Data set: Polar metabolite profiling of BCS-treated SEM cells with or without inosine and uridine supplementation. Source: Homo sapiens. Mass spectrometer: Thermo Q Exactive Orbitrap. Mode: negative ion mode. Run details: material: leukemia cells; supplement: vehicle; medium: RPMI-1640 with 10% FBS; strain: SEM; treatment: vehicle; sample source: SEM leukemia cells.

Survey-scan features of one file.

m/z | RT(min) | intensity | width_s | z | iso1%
138.861 | 0.10 | 3.3e4 | 27 | - | -
116.936 | 0.10 | 2.4e4 | 24 | - | -
112.989 | 0.12 | 1.3e5 | 5 | - | -
139.011 | 0.12 | 1.8e4 | 6 | - | -
337.906 | 0.14 | 3.0e4 | 17 | - | -
213.150 | 0.14 | 1.8e4 | 8 | - | -
129.021 | 0.16 | 5.6e5 | 43 | - | -
149.098 | 0.16 | 2.4e4 | 13 | - | -
147.021 | 0.16 | 2.0e4 | 9 | - | -
222.159 | 0.18 | 2.0e4 | 6 | - | -
143.917 | 0.20 | 2.4e4 | 30 | - | -
279.939 | 0.20 | 1.7e4 | 8 | - | -
249.977 | 0.22 | 3.9e4 | 20 | - | -
163.114 | 0.24 | 4.5e5 | 17 | 1 | 12
112.989 | 0.24 | 1.5e5 | 10 | - | -
346.872 | 0.24 | 2.9e4 | 13 | - | -
142.016 | 0.24 | 2.3e4 | 40 | - | -
337.311 | 0.24 | 2.1e4 | 17 | - | -
111.047 | 0.24 | 1.7e4 | 8 | - | -
219.176 | 0.26 | 3.4e5 | 20 | 1 | 18
269.101 | 0.26 | 3.5e4 | 19 | - | -
215.013 | 0.26 | 2.3e4 | 8 | - | -
130.052 | 0.26 | 2.2e4 | 20 | - | -
190.037 | 0.26 | 1.7e4 | 28 | - | -
295.207 | 0.28 | 2.5e4 | 8 | - | -
276.932 | 0.28 | 2.1e4 | 14 | - | -
99.045 | 0.28 | 1.5e4 | 20 | - | -
132.058 | 0.30 | 7.8e4 | 8 | - | -
148.053 | 0.30 | 7.5e4 | 10 | - | -
136.053 | 0.30 | 7.3e4 | 11 | - | -
134.037 | 0.30 | 6.0e4 | 7 | - | -
120.058 | 0.30 | 4.1e4 | 29 | - | -
152.048 | 0.30 | 3.6e4 | 16 | - | -
92.025 | 0.30 | 3.2e4 | 37 | - | -
297.047 | 0.30 | 2.3e4 | 69 | - | -
151.053 | 0.30 | 2.2e4 | 13 | - | -
108.022 | 0.30 | 2.2e4 | 6 | - | -
121.053 | 0.32 | 5.1e4 | 7 | - | -
133.053 | 0.32 | 2.9e4 | 11 | - | -
130.042 | 0.32 | 2.7e4 | 16 | - | -
194.083 | 0.32 | 1.8e4 | 6 | - | -
125.902 | 0.36 | 5.4e4 | 23 | - | -
118.043 | 0.36 | 3.1e4 | 12 | - | -
124.005 | 0.36 | 2.9e4 | 13 | - | -
127.053 | 0.36 | 1.8e4 | 23 | - | -
135.058 | 0.36 | 1.7e4 | 13 | - | -
196.026 | 0.36 | 1.6e4 | 8 | - | -
440.873 | 0.36 | 1.5e4 | 11 | - | -
313.238 | 0.36 | 1.4e4 | 8 | - | -
215.093 | 0.38 | 2.0e4 | 6 | - | -
126.094 | 0.38 | 1.7e4 | 7 | - | -
219.940 | 0.38 | 1.4e4 | 7 | - | -
128.037 | 0.40 | 3.9e5 | 35 | - | -
206.047 | 0.40 | 2.0e4 | 11 | - | -
173.047 | 0.42 | 1.9e4 | 20 | - | -
211.135 | 0.42 | 1.8e4 | 11 | - | -
396.971 | 0.44 | 5.9e4 | 14 | - | -
215.013 | 0.44 | 2.0e4 | 7 | - | -
142.982 | 0.44 | 1.9e4 | 23 | - | -
367.973 | 0.44 | 1.9e4 | 25 | - | -
139.011 | 0.44 | 1.8e4 | 13 | - | -
126.987 | 0.44 | 1.5e4 | 13 | - | -
150.068 | 0.46 | 3.2e4 | 19 | - | -
170.997 | 0.46 | 2.2e4 | 6 | - | -
529.462 | 0.48 | 7.3e4 | 104 | - | -
141.022 | 0.48 | 2.4e4 | 6 | - | -
169.015 | 0.48 | 1.9e4 | 25 | - | -
211.098 | 0.48 | 1.9e4 | 16 | - | -
170.083 | 0.48 | 1.6e4 | 24 | - | -
844.952 | 0.50 | 2.0e4 | 46 | - | -
312.291 | 0.50 | 1.9e4 | 18 | - | -
119.036 | 0.50 | 1.8e4 | 7 | - | -
105.047 | 0.50 | 1.8e4 | 11 | - | -
164.985 | 0.50 | 1.7e4 | 5 | - | -
229.145 | 0.50 | 1.6e4 | 13 | - | -
197.978 | 0.50 | 1.6e4 | 16 | - | -
124.005 | 0.52 | 3.3e4 | 28 | - | -
744.956 | 0.52 | 2.3e4 | 29 | - | -
328.183 | 0.52 | 1.7e4 | 10 | - | -
210.932 | 0.52 | 1.5e4 | 13 | - | -
170.997 | 0.54 | 2.1e4 | 10 | - | -
215.093 | 0.54 | 2.1e4 | 8 | - | -
299.913 | 0.54 | 2.0e4 | 13 | - | -
187.026 | 0.54 | 1.4e4 | 7 | - | -
125.902 | 0.56 | 2.7e4 | 27 | - | -
168.051 | 0.58 | 2.3e4 | 37 | - | -
530.465 | 0.60 | 3.2e4 | 102 | - | -
141.022 | 0.60 | 3.1e4 | 18 | - | -
139.053 | 0.60 | 1.8e4 | 17 | - | -
229.959 | 0.62 | 2.4e4 | 12 | - | -
108.046 | 0.62 | 1.8e4 | 17 | - | -
77.970 | 0.62 | 1.6e4 | 13 | - | -
388.969 | 0.64 | 2.0e4 | 6 | - | -
151.052 | 0.64 | 1.9e4 | 11 | - | -
219.940 | 0.64 | 1.7e4 | 17 | - | -
430.973 | 0.64 | 1.6e4 | 29 | - | -
273.976 | 0.64 | 1.5e4 | 12 | - | -
112.014 | 0.64 | 1.5e4 | 14 | - | -
260.929 | 0.66 | 2.3e4 | 82 | - | -
127.899 | 0.66 | 1.6e4 | 8 | - | -
